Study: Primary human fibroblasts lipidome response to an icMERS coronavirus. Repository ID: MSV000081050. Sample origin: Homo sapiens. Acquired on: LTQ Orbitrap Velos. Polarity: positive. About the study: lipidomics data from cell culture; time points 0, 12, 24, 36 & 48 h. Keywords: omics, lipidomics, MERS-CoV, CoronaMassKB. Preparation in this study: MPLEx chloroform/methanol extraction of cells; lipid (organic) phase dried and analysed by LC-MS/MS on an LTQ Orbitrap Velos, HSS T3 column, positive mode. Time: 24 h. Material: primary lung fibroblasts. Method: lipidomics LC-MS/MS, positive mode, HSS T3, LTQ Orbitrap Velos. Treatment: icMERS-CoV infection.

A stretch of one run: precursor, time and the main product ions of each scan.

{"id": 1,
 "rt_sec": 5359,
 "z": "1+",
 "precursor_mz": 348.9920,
 "masses": [91.0255,92.1102,167.9004,190.8190,322.9349],
 "heights": [97,100,97,99,99]}

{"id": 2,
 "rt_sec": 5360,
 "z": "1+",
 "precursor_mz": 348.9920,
 "masses": [133.0987,177.0862,195.1451,230.2113,247.1608,251.2840,263.9987,277.1205,289.1300,291.1135,292.2379,307.1771,331.2760,334.1057],
 "heights": [10,11,17,14,14,9,9,10,14,16,17,32,100,12]}

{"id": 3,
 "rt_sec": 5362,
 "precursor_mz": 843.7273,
 "masses": [183.9776,587.5486,658.9222,739.6085,755.6559,758.3421,771.9576,783.7808,784.6951,785.7959,809.4929,825.8975,826.7616,835.7756],
 "heights": [100,5,3,3,4,9,5,16,3,16,3,49,4,3]}

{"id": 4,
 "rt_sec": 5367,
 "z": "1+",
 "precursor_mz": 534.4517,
 "masses": [405.2982,448.5257,449.3986,451.4492,472.6572,474.4992,475.5529,476.3572,477.1924,490.4164,516.4841,517.4670,525.1801,525.8730],
 "heights": [11,14,32,16,12,47,31,27,18,12,100,68,14,12]}

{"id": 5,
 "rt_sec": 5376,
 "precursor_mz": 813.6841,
 "masses": [183.9967,184.8911,630.7084,667.6744,674.4890,690.6293,728.5478,742.3292,753.6637,754.6280,755.7773,756.6840,795.8743,796.9316],
 "heights": [100,4,2,2,2,3,4,3,5,20,7,4,37,3]}

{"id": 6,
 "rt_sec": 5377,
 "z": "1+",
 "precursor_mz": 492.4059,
 "masses": [163.1558,270.2909,362.3217,418.4853,433.2112,434.2504,435.1882,447.2811,448.3786,450.7292,457.8666,474.5724,475.4265,483.9715],
 "heights": [17,31,16,17,44,39,17,100,17,44,17,84,81,19]}

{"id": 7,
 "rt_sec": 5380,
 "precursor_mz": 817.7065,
 "masses": [183.9999,184.9611,186.0936,495.5325,685.5673,686.5688,715.6628,732.3012,757.7365,758.6717,759.5885,775.5593,799.7809,800.7784],
 "heights": [100,19,11,4,4,5,3,5,8,13,7,3,30,7]}

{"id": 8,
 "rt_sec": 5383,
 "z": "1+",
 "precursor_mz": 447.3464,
 "masses": [83.0954,85.0269,99.0834,141.0254,148.9463,167.0080,289.0738,307.1454,387.2106,429.3152,430.1899,431.2003],
 "heights": [1,22,18,77,7,1,100,34,1,4,1,3]}

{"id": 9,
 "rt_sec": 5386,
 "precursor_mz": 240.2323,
 "masses": [86.0699,122.0896,141.1164,155.1251,179.1235,180.0612,181.0611,182.0009,196.1312,198.1079,199.1335,212.1182,222.1659,223.1771],
 "heights": [25,5,5,7,5,58,100,63,8,10,12,7,38,32]}

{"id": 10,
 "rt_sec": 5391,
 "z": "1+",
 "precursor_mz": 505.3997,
 "masses": [363.3091,399.4331,405.4959,419.7418,428.4102,429.4003,445.3059,446.2308,447.2921,461.5403,477.8484,487.3863,488.3516,496.9866],
 "heights": [9,8,9,13,8,7,29,8,42,9,7,100,29,17]}

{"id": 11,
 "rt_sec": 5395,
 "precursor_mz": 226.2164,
 "masses": [86.1098,100.1103,138.0130,141.1337,153.9484,155.9920,166.0973,167.1015,168.0737,181.0256,184.0459,185.1597,208.1325,209.0916],
 "heights": [58,12,13,10,9,9,100,18,7,24,29,22,67,19]}

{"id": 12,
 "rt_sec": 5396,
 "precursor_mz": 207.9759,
 "masses": [94.8997,106.0798,111.0754,114.8943,142.1733,166.0862,168.7965,190.1222,193.9998,198.8904,207.9760],
 "heights": [1,1,1,1,1,2,1,1,1,1,100]}

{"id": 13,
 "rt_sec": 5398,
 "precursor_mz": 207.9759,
 "masses": [91.0569,109.1248,134.0212,150.0781,164.1523,165.0884,166.1540,190.0970,191.1108,193.0833],
 "heights": [18,17,21,35,18,24,22,100,37,10]}

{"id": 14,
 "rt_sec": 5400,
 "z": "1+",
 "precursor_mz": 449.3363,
 "masses": [85.0631,140.9265,142.0201,149.9313,179.0715,290.2383,291.2506,308.2909,309.3559,365.3360,389.3979,391.3931,431.4688,432.2902],
 "heights": [18,62,54,12,13,40,52,16,15,16,36,46,100,20]}

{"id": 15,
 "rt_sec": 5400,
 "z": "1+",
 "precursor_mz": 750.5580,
 "masses": [129.1467,155.8946,184.0732,185.0765,186.0783,387.2794,574.9192,626.5927,708.0973],
 "heights": [4,5,100,21,14,5,6,7,5]}

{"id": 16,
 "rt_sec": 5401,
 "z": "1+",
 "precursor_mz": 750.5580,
 "masses": [184.0412,185.1359,361.4197,364.3249,390.3048,604.7785,626.6817,627.7603,665.4051,668.4883,690.6200,692.2729,732.7255,733.7397],
 "heights": [28,22,16,40,35,14,100,11,12,12,12,10,55,21]}

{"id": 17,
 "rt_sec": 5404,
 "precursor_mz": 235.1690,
 "masses": [118.0178,132.1123,147.1501,157.0930,157.8504,165.1015,175.0778,179.1351,182.0779,193.1307,194.1208,199.1601,207.1911,219.2622],
 "heights": [100,2,2,2,2,2,5,7,2,14,3,2,4,3]}

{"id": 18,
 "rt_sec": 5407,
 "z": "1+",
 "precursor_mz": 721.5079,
 "masses": [184.1107,463.0638,479.4992,533.9055,597.7450,636.5239,661.5424,663.2770,665.6121,677.2940,686.5831,703.6865,704.7750,705.7214],
 "heights": [29,14,16,28,22,16,59,28,23,27,22,100,67,37]}
